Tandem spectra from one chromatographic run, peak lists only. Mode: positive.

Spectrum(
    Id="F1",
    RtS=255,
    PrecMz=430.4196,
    data=[(142.9906, 180), (181.1295, 200), (187.0529, 144), (193.1154, 135), (195.1491, 135), (203.1165, 180), (207.2498, 140), (234.1275, 744), (247.0218, 149), (249.0210, 258), (284.0528, 135), (295.8117, 129), (305.8030, 136), (310.1237, 441), (311.0431, 166), (326.7409, 238), (348.3342, 134), (361.0535, 123), (367.0935, 161), (369.8671, 193), (370.8660, 141), (381.0843, 127), (384.3215, 181), (393.1512, 182), (394.2986, 172), (398.2655, 679), (403.4877, 124), (404.4541, 218), (406.1782, 169), (410.8922, 173), (411.2133, 231), (412.2159, 1000), (413.0704, 345), (413.2980, 215), (414.1838, 127), (415.2898, 276)]
)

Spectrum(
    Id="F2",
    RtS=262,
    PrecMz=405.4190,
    data=[(293.1503, 153), (294.1298, 36), (387.1688, 1000), (388.1444, 231), (389.1309, 21)]
)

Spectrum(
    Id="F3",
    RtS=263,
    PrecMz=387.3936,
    data=[(112.0692, 362), (113.1029, 44), (124.1331, 81), (174.1472, 52), (176.0212, 64), (194.1031, 31), (200.0218, 32), (215.0842, 33), (219.8401, 26), (220.0188, 99), (238.0904, 78), (241.0073, 36), (245.0531, 25), (256.9917, 22), (264.1021, 23), (276.1141, 1000), (277.1010, 218), (278.1383, 61), (287.0176, 27), (298.2093, 25), (319.1598, 55), (325.2004, 32), (342.1378, 46), (343.0394, 25), (343.2746, 30), (348.9281, 47), (352.0219, 41), (358.0858, 38), (360.8032, 25), (363.4285, 29), (368.0014, 33), (369.0761, 260), (369.2812, 45), (370.1754, 48), (371.1233, 96), (371.2893, 56)]
)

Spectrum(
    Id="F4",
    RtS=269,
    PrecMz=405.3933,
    data=[(246.2233, 37), (276.1043, 41), (293.1259, 211), (358.0677, 21), (369.1935, 23), (386.1895, 58), (387.1457, 1000), (388.1434, 197)]
)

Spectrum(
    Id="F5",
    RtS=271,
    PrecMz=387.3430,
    data=[(112.1023, 333), (124.1372, 171), (133.1780, 120), (166.9589, 87), (189.0529, 99), (193.0395, 192), (194.0840, 133), (203.1780, 103), (209.1785, 139), (221.1043, 120), (225.2093, 118), (230.0529, 90), (238.0415, 106), (276.0581, 979), (284.0175, 175), (294.0378, 125), (295.0994, 112), (297.9754, 115), (299.9921, 101), (311.1182, 97), (328.9598, 101), (333.9044, 96), (341.8610, 128), (343.8027, 118), (344.7718, 135), (350.0353, 218), (352.1148, 514), (356.2183, 213), (366.9803, 99), (368.1014, 563), (368.7647, 124), (369.2230, 1000), (370.1209, 610), (371.1603, 749), (372.7719, 282), (378.1956, 110)]
)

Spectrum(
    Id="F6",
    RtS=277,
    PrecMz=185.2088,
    data=[(101.0588, 92), (107.0745, 42), (111.0500, 302), (121.1178, 1000), (125.0649, 45), (129.0063, 48), (131.1252, 31), (139.0837, 175), (147.1156, 27), (149.1191, 538), (166.2124, 25), (167.0948, 795), (168.1241, 55)]
)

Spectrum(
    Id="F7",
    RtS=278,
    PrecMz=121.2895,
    data=[(101.0416, 1000)]
)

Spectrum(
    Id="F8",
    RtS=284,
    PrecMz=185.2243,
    data=[(111.0993, 118), (121.1478, 957), (122.0936, 26), (123.0812, 45), (129.0782, 120), (139.0822, 42), (141.0528, 27), (149.0950, 596), (165.1057, 24), (167.0856, 1000)]
)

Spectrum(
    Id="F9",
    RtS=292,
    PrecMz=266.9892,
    data=[(123.0476, 23), (165.0806, 60), (167.0468, 25), (169.1137, 77), (177.1553, 42), (187.0596, 62), (188.1434, 26), (193.0079, 24), (201.0604, 31), (205.0883, 33), (219.0581, 26), (221.1333, 29), (229.0919, 1000), (230.0975, 147), (231.0164, 30), (247.1103, 346), (248.0927, 86), (249.1033, 186)]
)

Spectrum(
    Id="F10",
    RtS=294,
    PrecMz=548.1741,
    data=[(177.0325, 101), (205.0439, 167), (249.1269, 74), (283.0301, 80), (283.8122, 70), (293.1464, 89), (305.0563, 116), (306.0768, 67), (322.9666, 82), (384.1158, 64), (399.1094, 74), (415.1606, 100), (433.1183, 77), (448.0150, 70), (459.0961, 129), (485.0179, 96), (491.8965, 74), (500.8059, 101), (501.9303, 66), (503.2283, 611), (503.7856, 72), (504.2309, 242), (511.0970, 83), (512.1610, 73), (512.4900, 72), (513.1876, 70), (518.0021, 80), (528.1038, 78), (528.9255, 252), (529.2377, 138), (529.4946, 95), (529.9420, 152), (530.1919, 116), (531.2123, 1000), (532.2010, 199), (538.6161, 177)]
)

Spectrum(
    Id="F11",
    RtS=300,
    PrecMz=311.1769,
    data=[(118.9905, 56), (139.0460, 286), (149.1711, 91), (158.9614, 69), (167.0313, 318), (177.1703, 60), (183.1283, 197), (187.0643, 106), (191.0838, 114), (192.1037, 144), (193.1033, 100), (198.9669, 108), (205.1153, 70), (211.0134, 77), (215.1065, 93), (224.1834, 82), (232.0997, 57), (247.0921, 342), (249.0786, 88), (249.8711, 108), (256.0349, 68), (257.0447, 198), (261.0876, 92), (263.2068, 147), (264.0843, 71), (267.0683, 90), (274.1483, 119), (275.0524, 423), (277.1201, 123), (278.9353, 540), (279.9727, 456), (291.0858, 1000), (292.1287, 967), (293.0815, 865), (293.2600, 120), (294.0544, 292)]
)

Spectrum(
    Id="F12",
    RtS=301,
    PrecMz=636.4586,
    data=[(177.0714, 75), (205.0204, 147), (249.0780, 76), (265.0686, 62), (283.1105, 41), (309.0939, 146), (311.2265, 86), (353.2480, 48), (370.1476, 79), (371.1489, 109), (376.1093, 70), (397.1621, 40), (436.6832, 66), (441.1772, 63), (503.2394, 63), (521.1055, 109), (522.2146, 78), (525.2094, 44), (530.6051, 63), (531.0656, 43), (547.1632, 47), (557.0871, 48), (575.1919, 89), (576.8231, 40), (591.2767, 697), (592.2032, 188), (598.8717, 42), (600.9785, 77), (602.2197, 71), (603.0120, 45), (613.4913, 52), (616.8325, 67), (617.9583, 180), (619.2096, 1000), (619.9026, 47), (620.1316, 91)]
)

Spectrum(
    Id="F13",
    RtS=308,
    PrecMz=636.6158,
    data=[(233.0555, 178), (261.0988, 278), (323.2082, 141), (336.1728, 149), (336.8806, 157), (371.1745, 514), (376.1533, 851), (399.2463, 152), (504.9265, 143), (520.9863, 193), (521.2299, 311), (522.2224, 194), (536.0670, 157), (544.3236, 148), (558.9564, 159), (559.9373, 184), (567.0835, 185), (572.0101, 191), (573.7848, 203), (576.6870, 193), (589.1009, 150), (589.9475, 148), (591.3065, 702), (591.9854, 260), (598.9305, 208), (599.9637, 236), (600.2119, 181), (600.9956, 199), (602.1940, 573), (617.1699, 570), (617.8434, 309), (618.1423, 283), (618.8934, 392), (619.1850, 1000), (619.7731, 196), (620.1992, 670)]
)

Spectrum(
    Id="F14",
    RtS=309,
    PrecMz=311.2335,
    data=[(165.0784, 206), (175.0710, 33), (183.0909, 52), (247.1486, 25), (265.1469, 21), (273.1041, 227), (274.0892, 48), (275.0870, 35), (291.0508, 1000), (292.0936, 240), (293.1190, 65)]
)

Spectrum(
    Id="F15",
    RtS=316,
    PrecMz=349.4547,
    data=[(165.0939, 89), (166.0921, 25), (167.0127, 28), (168.1282, 27), (174.9304, 27), (189.0777, 25), (191.0257, 30), (223.0643, 22), (227.0548, 26), (231.1466, 27), (244.1334, 24), (247.1512, 33), (248.1031, 40), (249.1143, 34), (265.0468, 40), (267.0771, 23), (280.0107, 29), (282.1772, 43), (283.1316, 51), (285.0862, 97), (287.0969, 65), (288.1805, 21), (289.0362, 31), (296.1307, 36), (304.0505, 25), (305.0918, 58), (312.0933, 23), (313.1131, 94), (314.1450, 53), (315.1757, 26), (316.2179, 28), (318.1960, 51), (330.1668, 168), (331.1512, 1000), (331.7322, 22), (332.1765, 378)]
)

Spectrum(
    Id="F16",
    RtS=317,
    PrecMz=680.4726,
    data=[(280.0847, 126), (309.1176, 120), (322.0579, 120), (326.1477, 173), (435.3970, 119), (439.9887, 141), (444.9108, 133), (451.0523, 138), (582.0028, 133), (591.8010, 223), (604.8728, 128), (616.0684, 145), (616.6469, 128), (617.2144, 260), (618.0569, 157), (618.8292, 133), (620.8807, 142), (621.2376, 133), (621.9918, 123), (622.9814, 192), (633.0619, 257), (633.8809, 205), (635.1746, 429), (636.7651, 128), (644.9949, 119), (646.0717, 128), (647.1174, 217), (661.0229, 262), (661.2342, 149), (661.4316, 132), (661.9611, 316), (662.1790, 156), (662.4063, 200), (662.6685, 269), (663.2909, 1000), (664.2267, 399)]
)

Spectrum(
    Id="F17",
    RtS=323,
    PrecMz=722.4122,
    data=[(389.1904, 42), (394.2919, 22), (396.3236, 81), (398.2850, 22), (412.3458, 251), (413.2904, 109), (414.3300, 542), (415.3125, 135), (416.3623, 35), (560.3425, 27), (574.2783, 180), (575.2821, 93), (576.3387, 1000), (577.3381, 338), (578.3048, 76), (636.1779, 20), (690.2585, 20), (702.2141, 36), (704.3894, 135), (705.3238, 35), (720.3755, 832)]
)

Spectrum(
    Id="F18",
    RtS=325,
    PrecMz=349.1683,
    data=[(165.1071, 145), (167.0418, 46), (183.0826, 154), (187.1341, 33), (203.1264, 23), (209.0760, 105), (211.0900, 25), (229.0494, 39), (231.1143, 104), (247.0767, 59), (248.1567, 25), (249.1110, 129), (253.1252, 26), (259.0797, 60), (263.1422, 44), (265.2193, 26), (267.1613, 25), (269.1613, 55), (273.0500, 40), (275.0018, 36), (283.1979, 29), (285.1792, 68), (286.9669, 69), (289.2017, 48), (293.1609, 37), (295.1426, 50), (301.1570, 32), (303.1016, 53), (305.0455, 23), (311.1905, 41), (313.1106, 266), (314.1212, 26), (329.1308, 401), (330.1389, 147), (331.1529, 1000), (332.1562, 120)]
)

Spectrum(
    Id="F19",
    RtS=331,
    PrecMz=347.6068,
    data=[(137.1294, 23), (165.1093, 46), (169.1256, 24), (183.1104, 127), (185.1287, 21), (187.0547, 26), (199.1261, 29), (203.0974, 174), (204.0847, 20), (219.0899, 35), (229.0961, 193), (230.1152, 37), (245.0911, 36), (247.1061, 1000), (248.0870, 185), (249.0873, 26), (283.1222, 21), (284.1385, 20), (285.1069, 20), (291.2242, 27), (301.1450, 39), (303.1286, 21), (311.1130, 105), (319.1887, 80), (329.1401, 516), (330.1106, 115)]
)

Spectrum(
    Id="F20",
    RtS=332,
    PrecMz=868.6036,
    data=[(378.3238, 217), (394.2231, 26), (396.3069, 82), (397.3018, 24), (398.3199, 85), (399.2936, 21), (412.2442, 31), (414.3381, 188), (415.4076, 69), (576.2783, 26), (705.3505, 25), (706.3656, 27), (720.3434, 80), (720.6100, 20), (721.3801, 66), (722.3802, 1000), (723.3748, 337), (724.3701, 114), (850.4702, 433), (851.4186, 162), (852.4094, 31), (866.4089, 310)]
)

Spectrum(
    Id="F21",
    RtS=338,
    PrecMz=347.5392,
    data=[(159.1420, 24), (165.0658, 146), (183.0754, 106), (187.1412, 45), (201.1475, 47), (203.0534, 89), (219.0789, 56), (227.0782, 49), (229.1123, 226), (230.0820, 24), (231.1603, 43), (241.0620, 46), (246.1654, 28), (247.1044, 802), (248.1042, 57), (257.1293, 37), (259.1329, 30), (263.0923, 41), (265.1028, 42), (283.1249, 89), (284.2021, 38), (285.1913, 85), (286.1549, 34), (287.1371, 98), (301.1389, 58), (302.1803, 26), (303.1464, 187), (303.3149, 30), (304.1705, 25), (311.1365, 176), (312.1416, 45), (319.1967, 59), (328.1042, 106), (329.1421, 1000), (330.1678, 177), (331.1365, 83)]
)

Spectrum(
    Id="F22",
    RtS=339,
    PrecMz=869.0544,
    data=[(378.3508, 31), (380.3578, 72), (394.2560, 54), (395.2484, 20), (396.3589, 49), (398.3320, 33), (412.2996, 48), (413.3357, 29), (414.3173, 61), (416.3381, 34), (560.3185, 62), (561.3652, 21), (704.4241, 34), (705.3614, 31), (706.4215, 211), (707.3821, 54), (720.3943, 138), (721.3980, 131), (722.3940, 283), (723.3541, 128), (724.4186, 158), (725.4266, 27), (850.0086, 21), (850.4479, 221), (851.4274, 107), (852.4072, 47), (866.4910, 1000), (866.9081, 24), (867.4622, 286)]
)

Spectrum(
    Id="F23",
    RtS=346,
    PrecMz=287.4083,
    data=[(145.0996, 34), (169.0579, 53), (171.1437, 64), (175.0855, 25), (185.1139, 121), (187.1126, 163), (197.1696, 23), (199.0819, 33), (201.0749, 34), (202.1485, 21), (203.1327, 26), (209.1018, 39), (211.1723, 125), (213.1113, 416), (214.0474, 40), (223.0889, 27), (225.1249, 68), (227.1237, 99), (229.1009, 123), (230.1147, 37), (241.1362, 55), (243.1729, 25), (245.1766, 48), (251.2174, 122), (256.9592, 22), (268.0238, 50), (268.2816, 22), (269.1672, 1000), (270.1411, 133)]
)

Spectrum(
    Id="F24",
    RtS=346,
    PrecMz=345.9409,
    data=[(165.1240, 24), (183.0726, 25), (185.0862, 36), (187.0444, 35), (203.1344, 59), (205.0341, 131), (211.1032, 21), (219.1559, 33), (227.0776, 120), (229.1093, 143), (245.0777, 131), (247.0909, 1000), (261.0644, 36), (263.1103, 39), (265.1984, 31), (267.0851, 20), (269.1825, 23), (271.0724, 25), (277.0953, 24), (285.1736, 78), (291.0676, 41), (309.0272, 44), (311.1501, 37), (319.0934, 32), (327.1320, 318), (328.1225, 64), (329.1432, 418)]
)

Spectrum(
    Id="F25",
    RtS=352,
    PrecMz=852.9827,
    data=[(398.3526, 199), (399.3889, 85), (560.3483, 55), (561.0939, 29), (706.4064, 1000), (707.4142, 443), (708.4100, 163)]
)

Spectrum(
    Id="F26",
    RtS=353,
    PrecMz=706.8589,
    data=[(220.9283, 25), (259.2404, 32), (305.1154, 26), (366.3231, 22), (380.3329, 35), (381.2791, 30), (398.2754, 914), (399.3536, 314), (469.4283, 23), (560.3458, 1000), (561.3810, 517), (562.3311, 125), (563.2562, 61)]
)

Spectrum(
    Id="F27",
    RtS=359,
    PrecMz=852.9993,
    data=[(380.2855, 32), (398.3275, 223), (399.3328, 60), (560.3707, 35), (706.4452, 1000), (707.3848, 489), (708.3727, 105), (850.4269, 24)]
)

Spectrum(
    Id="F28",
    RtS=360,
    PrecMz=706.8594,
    data=[(366.2584, 22), (380.3164, 78), (381.3470, 27), (398.3351, 829), (399.3178, 212), (560.3408, 1000), (561.3369, 371), (562.3149, 58), (704.3371, 31)]
)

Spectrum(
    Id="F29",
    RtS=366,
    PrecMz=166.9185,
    data=[(103.0842, 782), (106.9849, 77), (109.0221, 530), (123.1157, 254), (137.1377, 325), (147.0845, 1000)]
)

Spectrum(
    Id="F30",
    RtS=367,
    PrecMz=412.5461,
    data=[(128.1265, 56), (157.0927, 45), (162.1678, 47), (171.1289, 42), (190.1044, 62), (201.9909, 85), (235.0573, 41), (245.0448, 50), (249.0174, 45), (257.1298, 49), (275.0413, 42), (283.1391, 108), (289.7718, 59), (297.0548, 46), (322.2419, 48), (331.1674, 45), (337.1705, 41), (349.1231, 59), (365.0661, 59), (365.9156, 62), (367.2357, 59), (376.0884, 67), (376.7641, 41), (377.1202, 132), (379.9820, 46), (382.2421, 117), (391.1223, 51), (392.2328, 70), (393.0876, 325), (394.3447, 1000), (395.2585, 506), (396.2566, 272), (396.4397, 92), (397.1947, 47), (403.0541, 88), (410.2403, 131)]
)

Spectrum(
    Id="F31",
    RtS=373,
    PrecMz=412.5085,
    data=[(126.1645, 83), (131.0903, 70), (154.9458, 61), (171.1699, 71), (173.0595, 242), (178.2071, 60), (183.1216, 93), (206.1328, 58), (207.1320, 129), (208.1153, 83), (209.1082, 84), (221.1707, 56), (234.1774, 56), (267.1527, 411), (274.1825, 59), (282.1030, 53), (283.1739, 52), (349.2303, 53), (366.1424, 62), (367.0531, 57), (368.2255, 100), (369.3007, 50), (377.1334, 120), (379.1997, 68), (380.3283, 75), (382.2499, 131), (392.0620, 87), (392.2402, 53), (393.1532, 163), (394.2096, 191), (394.3647, 83), (395.1553, 257), (396.2433, 298), (397.2924, 1000), (398.2878, 178), (410.2770, 426)]
)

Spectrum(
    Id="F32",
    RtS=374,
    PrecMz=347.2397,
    data=[(165.0323, 20), (187.1158, 27), (228.0889, 24), (229.0231, 25), (245.1019, 79), (263.1194, 24), (273.0682, 76), (283.1249, 50), (301.1326, 21), (311.1465, 117), (327.1177, 250), (328.1758, 64), (329.0427, 1000), (329.9831, 62), (330.1968, 35)]
)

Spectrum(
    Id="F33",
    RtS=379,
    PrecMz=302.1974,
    data=[(220.9280, 21), (257.9915, 1000), (258.9877, 126), (270.1781, 25), (273.1153, 39), (283.1226, 247), (284.0035, 103), (285.1867, 107)]
)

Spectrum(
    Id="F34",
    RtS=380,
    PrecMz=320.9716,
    data=[(165.0125, 45), (173.1630, 36), (189.1292, 99), (195.0530, 34), (198.9268, 32), (209.0843, 50), (211.0530, 49), (221.1652, 75), (229.0973, 74), (233.1165, 54), (234.9535, 55), (255.0689, 30), (259.9031, 32), (268.0261, 41), (274.9557, 55), (275.2289, 105), (276.0908, 73), (279.0193, 38), (282.9641, 90), (283.1563, 74), (284.0653, 30), (285.0527, 689), (285.9948, 93), (288.9998, 1000), (289.9508, 89), (291.0327, 61), (297.8125, 82), (298.1807, 110), (301.2464, 351), (302.1936, 150), (303.0060, 988), (303.9737, 604), (305.0722, 197), (305.9643, 503), (306.9515, 101), (319.0278, 113)]
)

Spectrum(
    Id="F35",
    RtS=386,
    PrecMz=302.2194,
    data=[(147.0843, 28), (166.9420, 28), (170.9903, 24), (173.1132, 25), (176.9463, 28), (181.9731, 26), (190.9593, 29), (195.9294, 30), (197.1786, 24), (215.1111, 30), (218.2005, 27), (219.0527, 23), (229.1683, 26), (231.0720, 51), (240.0954, 33), (243.2210, 26), (244.0223, 49), (250.9920, 28), (253.1468, 54), (258.0184, 1000), (259.0060, 37), (263.9001, 24), (265.0680, 33), (273.0608, 337), (274.0440, 114), (282.0284, 47), (283.1165, 242), (284.1721, 112), (285.1511, 173), (292.1134, 47)]
)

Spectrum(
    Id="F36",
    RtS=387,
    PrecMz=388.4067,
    data=[(164.0805, 138), (165.0215, 41), (166.0373, 81), (168.0708, 21), (215.1006, 29), (229.0242, 20), (241.0980, 26), (258.1247, 26), (335.1472, 87), (351.1624, 32), (352.2097, 76), (353.1653, 157), (354.1384, 27), (368.2455, 71), (369.2061, 120), (370.2091, 1000), (371.1685, 372), (372.1821, 25)]
)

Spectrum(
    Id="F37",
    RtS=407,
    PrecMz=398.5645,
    data=[(121.1467, 220), (129.1291, 439), (131.1029, 251), (133.0606, 169), (141.1256, 153), (141.9910, 257), (145.1671, 228), (147.0874, 229), (150.0901, 323), (154.9832, 178), (156.1361, 169), (157.1006, 706), (159.0298, 498), (168.9160, 184), (171.0680, 184), (175.0457, 204), (183.0449, 139), (199.0847, 174), (200.1472, 127), (211.1193, 271), (225.0900, 163), (253.1809, 1000), (258.2092, 167), (283.2635, 142), (327.2802, 853), (328.1163, 360), (328.3249, 163), (336.0217, 146), (368.1858, 182), (379.1677, 200), (379.9980, 133), (382.2707, 592), (383.3330, 468), (387.6781, 195), (392.0235, 133), (396.2852, 300)]
)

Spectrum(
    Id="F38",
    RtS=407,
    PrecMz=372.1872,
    data=[(149.1176, 51), (164.0319, 1000), (165.0246, 105), (166.0764, 23), (189.0566, 21), (233.0391, 22), (298.0792, 21), (352.1651, 30), (353.1223, 81), (354.2245, 108), (355.1890, 24)]
)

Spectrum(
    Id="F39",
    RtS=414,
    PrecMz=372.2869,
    data=[(149.0119, 65), (161.0503, 24), (164.0352, 1000), (164.9907, 112), (168.1066, 24), (187.0531, 38), (202.8877, 31), (203.1190, 31), (232.0539, 23), (241.0766, 30), (249.1172, 56), (259.1992, 34), (271.0367, 36), (273.1155, 31), (273.9282, 23), (281.0529, 23), (298.0697, 47), (301.1038, 33), (314.0388, 40), (317.2275, 36), (323.1783, 40), (328.0962, 30), (334.3372, 25), (335.0225, 48), (335.2816, 37), (336.9512, 53), (337.2484, 46), (342.0990, 29), (343.1564, 45), (347.4304, 32), (351.1147, 28), (352.2188, 149), (353.1187, 317), (354.1752, 163), (355.0539, 157), (361.9594, 26)]
)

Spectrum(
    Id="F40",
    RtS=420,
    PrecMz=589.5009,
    data=[(181.1162, 174), (197.0939, 25), (209.0966, 203), (210.1146, 29), (268.1003, 180), (293.2565, 21), (293.9239, 30), (294.1654, 61), (322.1609, 1000), (323.1975, 173), (365.1902, 24), (366.0633, 41), (381.2395, 267), (382.2193, 21), (393.1967, 712), (394.2154, 95), (405.2615, 30), (411.1630, 23), (470.1780, 37), (471.1409, 22), (475.9684, 31), (476.2006, 63), (506.3395, 57), (544.2836, 26), (554.1340, 24), (570.2900, 76), (571.2395, 76), (572.2656, 41), (572.9988, 30), (573.2410, 21)]
)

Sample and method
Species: Fungi
Mass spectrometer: amaZon X
Preparation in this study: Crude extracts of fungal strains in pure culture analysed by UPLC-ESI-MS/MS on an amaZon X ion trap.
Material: crude extract of pure fungal culture
Setting: root endosphere isolate
Method: UPLC-ESI-MS/MS, amaZon X
Study: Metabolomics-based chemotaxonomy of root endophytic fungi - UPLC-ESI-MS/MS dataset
